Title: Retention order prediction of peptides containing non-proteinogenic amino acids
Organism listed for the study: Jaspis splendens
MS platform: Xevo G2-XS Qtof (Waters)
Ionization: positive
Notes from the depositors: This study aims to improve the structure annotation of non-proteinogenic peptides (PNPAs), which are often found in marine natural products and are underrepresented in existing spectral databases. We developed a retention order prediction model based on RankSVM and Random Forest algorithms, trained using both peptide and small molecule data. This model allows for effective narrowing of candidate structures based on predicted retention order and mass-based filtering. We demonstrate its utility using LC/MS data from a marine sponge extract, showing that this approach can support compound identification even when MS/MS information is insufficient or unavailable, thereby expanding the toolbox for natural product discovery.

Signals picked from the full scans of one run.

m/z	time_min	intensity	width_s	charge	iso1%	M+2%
161.971	12.78	3.8e2	1	-	-	-
221.992	12.78	2.9e2	2	-	-	-
180.002	12.78	2.6e2	1	-	-	-
245.879	12.78	4.9e2	0	-	-	-
295.893	12.78	4.8e2	1	-	-	-
305.891	12.78	3.3e2	0	-	-	-
330.890	12.78	2.9e2	1	-	-	-
149.988	12.79	5.3e2	1	-	-	-
89.011	12.79	3.0e2	1	-	-	-
93.509	12.79	3.0e2	1	-	-	-
215.889	12.79	2.6e2	2	-	-	-
92.965	12.79	4.1e2	1	-	-	-
299.892	12.79	4.1e2	1	-	-	-
103.964	12.79	3.7e2	1	-	-	-
108.020	12.79	2.8e2	0	-	-	-
125.964	12.79	5.9e2	1	-	-	-
144.956	12.79	4.1e2	0	-	-	-
156.987	12.79	3.7e2	1	-	-	-
274.894	12.79	3.3e2	1	-	-	-
108.026	12.79	4.8e2	0	-	-	-
285.917	12.79	3.6e2	1	-	-	-
113.963	12.79	3.4e2	1	-	-	-
188.981	12.79	2.9e2	1	-	-	-
305.901	12.79	2.7e2	1	-	-	-
113.941	12.79	2.5e2	2	-	-	-
273.890	12.79	2.3e2	1	-	-	-
158.958	12.79	5.5e2	2	-	-	-
245.882	12.79	4.2e2	1	-	-	-
179.991	12.79	2.4e2	1	-	-	-
341.905	12.80	4.5e2	1	-	-	-
85.079	12.80	2.9e2	1	-	-	-
96.960	12.80	2.3e2	1	-	-	-
200.971	12.80	5.9e2	1	-	-	-
241.886	12.80	5.3e2	1	-	-	-
256.889	12.80	2.6e2	1	-	-	-
114.014	12.80	2.3e2	1	-	-	-
153.957	12.80	5.9e2	1	-	-	-
158.002	12.80	4.6e2	2	-	-	-
304.889	12.80	4.7e2	0	-	-	-
112.967	12.80	2.9e2	1	-	-	-
314.908	12.80	2.6e2	1	-	-	-
300.900	12.81	5.5e2	0	-	-	-
89.512	12.81	4.9e2	2	-	-	-
108.020	12.81	2.4e2	1	-	-	-
341.899	12.81	3.9e2	1	-	-	-
87.508	12.81	2.3e2	2	-	-	-
267.900	12.81	3.1e2	1	-	-	-
109.968	12.81	5.0e2	0	-	-	-
186.956	12.81	4.4e2	2	-	-	-
142.987	12.81	3.3e2	1	-	-	-
96.515	12.81	2.7e2	1	-	-	-
300.890	12.82	3.9e2	2	-	-	-
224.986	12.82	3.5e2	1	-	-	-
103.960	12.82	2.5e2	1	-	-	-
146.980	12.82	4.9e2	3	-	-	-
111.519	12.82	4.3e2	3	-	-	-
140.974	12.82	2.5e2	1	-	-	-
139.968	12.82	2.4e2	1	-	-	-
155.968	12.82	5.8e2	1	-	-	-
124.957	12.82	3.4e2	4	-	-	-
300.909	12.83	2.7e2	1	-	-	-
341.900	12.83	2.6e2	1	-	-	-
140.992	12.83	5.1e2	1	-	-	-
182.986	12.83	3.9e2	1	-	-	-
140.978	12.83	2.6e2	1	-	-	-
109.964	12.83	2.3e2	1	-	-	-
91.511	12.84	5.0e2	1	-	-	-
186.951	12.84	2.4e2	3	-	-	-
101.510	12.84	2.3e2	1	-	-	-
117.957	12.84	3.2e2	1	-	-	-
103.956	12.84	2.8e2	3	-	-	-
180.970	12.84	2.7e2	1	-	-	-
304.890	12.84	2.6e2	1	-	-	-
88.509	12.84	2.4e2	2	-	-	-
115.966	12.84	5.2e2	1	-	-	-
141.933	12.84	3.5e2	1	-	-	-
142.958	12.84	3.1e2	2	-	-	-
112.519	12.84	2.9e2	1	-	-	-
153.956	12.84	2.8e2	2	-	-	-
282.906	12.84	2.4e2	1	-	-	-
184.965	12.84	3.2e2	2	-	-	-
299.893	12.84	3.1e2	2	-	-	-
112.959	12.84	2.5e2	2	-	-	-
97.969	12.85	4.9e2	1	-	-	-
90.007	12.85	2.8e2	0	-	-	-
178.994	12.85	5.3e2	1	-	-	-
200.974	12.85	4.8e2	2	-	-	-
146.984	12.85	2.9e2	1	-	-	-
153.963	12.85	3.0e2	1	-	-	-
90.514	12.85	4.8e2	0	-	-	-
224.987	12.85	3.4e2	1	-	-	-
99.524	12.85	2.3e2	1	-	-	-
124.954	12.85	4.2e2	1	-	-	-
130.006	12.85	2.7e2	0	-	-	-
97.965	12.86	5.1e2	1	-	-	-
91.512	12.86	3.9e2	2	-	-	-
259.868	12.86	2.9e2	2	-	-	-
180.970	12.86	2.5e2	1	-	-	-
96.965	12.86	2.5e2	2	-	-	-
144.985	12.86	4.7e2	1	-	-	-
313.909	12.86	4.2e2	1	-	-	-
98.520	12.86	4.1e2	1	-	-	-
186.983	12.86	3.3e2	1	-	-	-
145.955	12.86	3.2e2	3	-	-	-
139.966	12.86	2.9e2	1	-	-	-
159.964	12.86	2.9e2	1	-	-	-
111.522	12.86	3.6e2	1	-	-	-
186.955	12.86	4.4e2	1	-	-	-
179.000	12.86	2.5e2	2	-	-	-
110.028	12.86	5.3e2	1	-	-	-
155.972	12.87	3.4e2	1	-	-	-
100.511	12.87	5.4e2	1	-	-	-
140.964	12.87	3.3e2	1	-	-	-
128.952	12.87	3.2e2	1	-	-	-
140.997	12.87	3.1e2	1	-	-	-
109.966	12.87	3.0e2	1	-	-	-
115.973	12.87	2.3e2	1	-	-	-
145.952	12.87	3.0e2	1	-	-	-
165.984	12.87	3.9e2	1	-	-	-
224.989	12.87	3.2e2	2	-	-	-
141.979	12.87	2.8e2	2	-	-	-
99.520	12.88	3.6e2	2	-	-	-
186.985	12.88	2.4e2	1	-	-	-
141.930	12.88	2.9e2	1	-	-	-
97.975	12.88	2.7e2	1	-	-	-
98.961	12.88	2.4e2	2	-	-	-
302.893	12.88	4.8e2	2	-	-	-
195.992	12.88	4.5e2	2	-	-	-
165.979	12.88	3.5e2	1	-	-	-
213.891	12.88	2.3e2	1	-	-	-
91.507	12.88	4.1e2	1	-	-	-
330.891	12.88	2.5e2	1	-	-	-
90.009	12.89	3.2e2	2	-	-	-
172.956	12.89	3.0e2	2	-	-	-
100.513	12.89	5.4e2	1	-	-	-
158.001	12.89	3.7e2	2	-	-	-
200.980	12.89	2.4e2	1	-	-	-
178.989	12.89	3.8e2	3	-	-	-
258.864	12.89	2.7e2	1	-	-	-
184.967	12.89	2.6e2	2	-	-	-
96.957	12.90	2.9e2	1	-	-	-
139.985	12.90	3.3e2	1	-	-	-
99.971	12.90	3.2e2	1	-	-	-
131.929	12.90	5.0e2	1	-	-	-
184.984	12.90	4.5e2	1	-	-	-
180.969	12.90	2.6e2	1	-	-	-
142.957	12.90	4.5e2	1	-	-	-
111.971	12.90	3.2e2	1	-	-	-
139.964	12.90	3.2e2	2	-	-	-
115.962	12.90	3.0e2	2	-	-	-
114.963	12.90	2.7e2	1	-	-	-
140.973	12.90	2.6e2	1	-	-	-
112.018	12.90	4.2e2	2	-	-	-
184.987	12.90	3.8e2	1	-	-	-
213.887	12.90	3.8e2	1	-	-	-
224.996	12.90	2.9e2	1	-	-	-
96.960	12.91	6.0e2	2	-	-	-
90.006	12.91	3.3e2	1	-	-	-
125.963	12.91	5.0e2	2	-	-	-
96.968	12.91	4.5e2	0	-	-	-
111.029	12.91	2.4e2	1	-	-	-
88.514	12.91	5.3e2	1	-	-	-
159.968	12.91	4.3e2	4	-	-	-
182.994	12.91	2.7e2	1	-	-	-
259.871	12.91	2.6e2	2	-	-	-
110.521	12.91	2.5e2	1	-	-	-
96.963	12.92	5.9e2	1	-	-	-
99.966	12.92	3.3e2	0	-	-	-
139.960	12.92	2.4e2	1	-	-	-
200.971	12.92	5.2e2	1	-	-	-
99.517	12.92	4.1e2	1	-	-	-
126.982	12.92	3.4e2	1	-	-	-
158.001	12.92	2.9e2	3	-	-	-
115.965	12.92	4.7e2	1	-	-	-
258.861	12.92	2.4e2	1	-	-	-
145.956	12.92	3.5e2	1	-	-	-
145.930	12.93	2.9e2	1	-	-	-
328.883	12.93	2.7e2	1	-	-	-
146.983	12.93	2.7e2	2	-	-	-
139.962	12.93	4.0e2	1	-	-	-
108.970	12.93	2.7e2	1	-	-	-
124.954	12.93	2.5e2	3	-	-	-
100.509	12.93	4.5e2	2	-	-	-
184.983	12.93	3.6e2	1	-	-	-
68.993	12.93	2.6e2	1	-	-	-
159.946	12.93	2.3e2	1	-	-	-
184.988	12.93	2.7e2	2	-	-	-
111.025	12.94	4.6e2	1	-	-	-
144.984	12.94	3.7e2	1	-	-	-
187.952	12.94	2.7e2	1	-	-	-
145.933	12.94	2.7e2	1	-	-	-
143.963	12.94	3.9e2	1	-	-	-
90.005	12.95	2.5e2	1	-	-	-
300.874	12.95	2.6e2	1	-	-	-
126.967	12.95	3.0e2	1	-	-	-
144.981	12.95	3.9e2	1	-	-	-
258.888	12.95	3.7e2	1	-	-	-
149.989	12.95	6.0e2	1	-	-	-
142.960	12.96	4.5e2	1	-	-	-
183.968	12.96	3.6e2	2	-	-	-
90.010	12.96	3.6e2	2	-	-	-
195.993	12.96	2.9e2	1	-	-	-
115.964	12.96	2.7e2	4	-	-	-
139.963	12.96	4.5e2	1	-	-	-
112.961	12.96	2.9e2	1	-	-	-
145.955	12.96	2.7e2	1	-	-	-
91.504	12.96	5.7e2	1	-	-	-
154.990	12.96	4.0e2	0	-	-	-
142.963	12.96	3.3e2	1	-	-	-
158.004	12.96	3.3e2	1	-	-	-
110.015	12.96	2.4e2	1	-	-	-
131.930	12.97	4.6e2	2	-	-	-
97.976	12.97	3.4e2	1	-	-	-
110.023	12.97	2.9e2	1	-	-	-
98.518	12.97	5.7e2	1	-	-	-
90.513	12.97	3.8e2	1	-	-	-
300.894	12.97	3.6e2	2	-	-	-
99.968	12.97	2.8e2	1	-	-	-
147.973	12.97	2.8e2	4	-	-	-
242.892	12.97	2.4e2	1	-	-	-
110.976	12.97	3.9e2	1	-	-	-
117.935	12.97	3.4e2	2	-	-	-
139.962	12.98	4.2e2	3	-	-	-
143.957	12.98	3.7e2	3	-	-	-
108.963	12.98	3.0e2	2	-	-	-
259.867	12.98	2.5e2	1	-	-	-
223.989	12.98	4.5e2	2	-	-	-
127.455	12.98	2.5e2	2	-	-	-
124.956	12.98	2.5e2	2	-	-	-
88.511	12.98	2.4e2	2	-	-	-
246.864	12.98	2.3e2	2	-	-	-
165.984	12.98	2.8e2	2	-	-	-
114.974	12.98	2.7e2	2	-	-	-
139.967	13.00	3.7e2	3	-	-	-
90.011	13.00	3.4e2	2	-	-	-
112.015	13.00	2.5e2	2	-	-	-
258.888	13.00	4.7e2	3	-	-	-
258.865	13.01	3.8e2	2	-	-	-
137.963	13.01	3.2e2	1	-	-	-
200.975	13.01	2.4e2	2	-	-	-
184.991	13.01	4.1e2	2	-	-	-
138.973	13.01	2.7e2	1	-	-	-
184.964	13.01	2.7e2	3	-	-	-
142.958	13.02	5.2e2	3	-	-	-
108.961	13.02	3.6e2	3	-	-	-
90.510	13.02	5.6e2	1	-	-	-
131.975	13.02	2.4e2	1	-	-	-
124.953	13.02	2.4e2	1	-	-	-
89.513	13.02	5.7e2	1	-	-	-
171.989	13.02	2.4e2	1	-	-	-
147.968	13.02	3.4e2	2	-	-	-
223.985	13.02	3.2e2	2	-	-	-
111.978	13.02	2.3e2	1	-	-	-
142.963	13.02	4.6e2	1	-	-	-
300.893	13.02	3.2e2	1	-	-	-
199.988	13.02	2.5e2	3	-	-	-
111.967	13.03	2.8e2	1	-	-	-
263.867	13.03	2.8e2	1	-	-	-
171.993	13.03	2.7e2	1	-	-	-
128.971	13.03	2.6e2	1	-	-	-
187.955	13.03	2.4e2	1	-	-	-
138.973	13.03	2.4e2	1	-	-	-
143.958	13.03	3.8e2	1	-	-	-
149.958	13.03	3.6e2	2	-	-	-
176.971	13.03	2.9e2	3	-	-	-
97.977	13.03	2.7e2	1	-	-	-
158.004	13.03	2.4e2	1	-	-	-
147.970	13.03	2.3e2	1	-	-	-
155.987	13.03	2.3e2	1	-	-	-
131.927	13.04	4.8e2	1	-	-	-
90.507	13.04	4.7e2	3	-	-	-
303.879	13.04	3.2e2	1	-	-	-
130.978	13.04	3.1e2	2	-	-	-
90.010	13.04	2.7e2	1	-	-	-
184.960	13.04	2.3e2	1	-	-	-
114.976	13.04	5.2e2	1	-	-	-
171.996	13.04	3.2e2	1	-	-	-
258.885	13.04	6.0e2	2	-	-	-
114.968	13.04	5.6e2	1	-	-	-
112.955	13.04	5.2e2	6	-	-	-
98.519	13.05	3.3e2	0	-	-	-
91.504	13.05	2.8e2	1	-	-	-
139.963	13.05	4.6e2	1	-	-	-
236.941	13.05	2.4e2	1	-	-	-
126.976	13.05	3.1e2	1	-	-	-
90.514	13.05	2.4e2	1	-	-	-
155.005	13.06	4.5e2	2	-	-	-
512.828	13.06	3.4e2	2	-	-	-
115.977	13.06	2.4e2	1	-	-	-
145.953	13.06	2.9e2	1	-	-	-
131.930	13.06	3.2e2	2	-	-	-
111.023	13.06	4.4e2	1	-	-	-
163.940	13.06	3.9e2	1	-	-	-
99.509	13.06	3.2e2	1	-	-	-
100.510	13.06	3.0e2	1	-	-	-
184.960	13.06	2.6e2	4	-	-	-
110.023	13.06	2.8e2	1	-	-	-
262.855	13.07	3.0e2	1	-	-	-
135.946	13.07	4.4e2	1	-	-	-
453.779	13.07	2.9e2	2	-	-	-
142.961	13.07	5.4e2	3	-	-	-
90.011	13.07	3.1e2	1	-	-	-
89.514	13.07	4.6e2	1	-	-	-
303.884	13.07	4.4e2	2	-	-	-
143.962	13.07	4.0e2	2	-	-	-
187.956	13.08	4.3e2	1	-	-	-
176.972	13.08	3.9e2	1	-	-	-
99.513	13.08	3.6e2	1	-	-	-
125.971	13.08	3.2e2	1	-	-	-
131.928	13.08	3.4e2	1	-	-	-
185.982	13.08	4.0e2	1	-	-	-
154.961	13.09	3.4e2	1	-	-	-
89.939	13.09	3.1e2	1	-	-	-
163.943	13.09	4.1e2	1	-	-	-
156.966	13.09	4.5e2	2	-	-	-
110.974	13.09	2.4e2	1	-	-	-
143.963	13.09	2.3e2	0	-	-	-
126.970	13.09	3.7e2	1	-	-	-
115.965	13.09	3.6e2	1	-	-	-
90.511	13.09	3.1e2	1	-	-	-
512.822	13.10	4.9e2	1	1	25	-
453.786	13.10	2.9e2	2	-	-	-
137.962	13.10	2.9e2	1	-	-	-
408.799	13.10	2.4e2	1	-	-	-
241.879	13.10	4.8e2	1	-	-	-
304.889	13.10	2.8e2	1	-	-	-
108.959	13.10	4.0e2	2	-	-	-
135.949	13.10	3.7e2	0	-	-	-
110.021	13.10	2.8e2	2	-	-	-
143.956	13.11	4.2e2	3	-	-	-
176.975	13.11	3.9e2	1	-	-	-
143.958	13.11	3.8e2	2	-	-	-
117.941	13.11	3.7e2	1	-	-	-
126.973	13.11	2.9e2	1	-	-	-
99.512	13.11	4.0e2	1	-	-	-
139.965	13.12	4.4e2	2	-	-	-
149.959	13.12	3.7e2	1	-	-	-
453.779	13.12	3.1e2	1	-	-	-
130.972	13.12	6.0e2	1	-	-	-
182.971	13.12	5.0e2	2	-	-	-
90.504	13.12	2.8e2	1	-	-	-
263.863	13.12	3.0e2	1	-	-	-
98.520	13.12	2.4e2	1	-	-	-
155.001	13.13	4.3e2	3	-	-	-
99.969	13.13	3.3e2	0	-	-	-
118.942	13.13	2.3e2	3	-	-	-
114.978	13.13	2.3e2	1	-	-	-
304.880	13.13	2.3e2	1	-	-	-
263.869	13.13	2.7e2	2	-	-	-
184.960	13.14	3.0e2	1	-	-	-
143.960	13.14	3.4e2	2	-	-	-
262.858	13.14	2.5e2	2	-	-	-
114.969	13.14	6.0e2	1	-	-	-
512.825	13.14	4.3e2	2	-	-	-
90.505	13.14	2.6e2	1	-	-	-
112.963	13.14	2.5e2	1	-	-	-
139.961	13.14	3.8e2	1	-	-	-
135.955	13.14	3.1e2	1	-	-	-
156.965	13.14	5.8e2	2	-	-	-
453.777	13.14	2.4e2	1	-	-	-
142.957	13.15	3.3e2	3	-	-	-
182.984	13.15	2.8e2	1	-	-	-
99.513	13.15	3.5e2	1	-	-	-
303.878	13.15	3.6e2	1	-	-	-
154.972	13.15	2.7e2	2	-	-	-
154.963	13.15	3.4e2	1	-	-	-
114.971	13.15	5.7e2	1	-	-	-
182.963	13.16	5.5e2	1	-	-	-
263.860	13.16	3.7e2	1	-	-	-
155.985	13.16	2.6e2	2	-	-	-
118.941	13.16	5.5e2	1	-	-	-
512.819	13.16	4.4e2	4	-	-	-
408.787	13.16	2.5e2	2	-	-	-
139.963	13.17	4.0e2	1	-	-	-
276.901	13.17	2.4e2	1	-	-	-
142.961	13.17	5.9e2	1	-	-	-
184.960	13.17	4.3e2	1	-	-	-
262.854	13.17	2.5e2	1	-	-	-
263.864	13.17	3.5e2	1	-	-	-
201.005	13.17	2.5e2	1	-	-	-
143.960	13.18	4.3e2	1	-	-	-
90.512	13.18	3.8e2	1	-	-	-
453.778	13.18	2.4e2	2	-	-	-
182.959	13.18	5.8e2	1	-	-	-
143.956	13.18	4.5e2	2	-	-	-
131.929	13.18	3.3e2	2	-	-	-
303.883	13.18	3.2e2	1	-	-	-
99.512	13.18	2.5e2	0	-	-	-
142.963	13.18	5.1e2	1	-	-	-
117.943	13.18	4.4e2	1	-	-	-
89.940	13.18	3.3e2	2	-	-	-
111.974	13.18	2.9e2	1	-	-	-
90.507	13.18	2.5e2	0	-	-	-
163.940	13.18	5.5e2	1	-	-	-
126.968	13.19	3.4e2	1	-	-	-
187.962	13.19	2.6e2	1	-	-	-
156.965	13.19	3.5e2	1	-	-	-
100.932	13.19	3.7e2	0	-	-	-
126.972	13.19	3.0e2	1	-	-	-
112.956	13.20	4.0e2	2	-	-	-
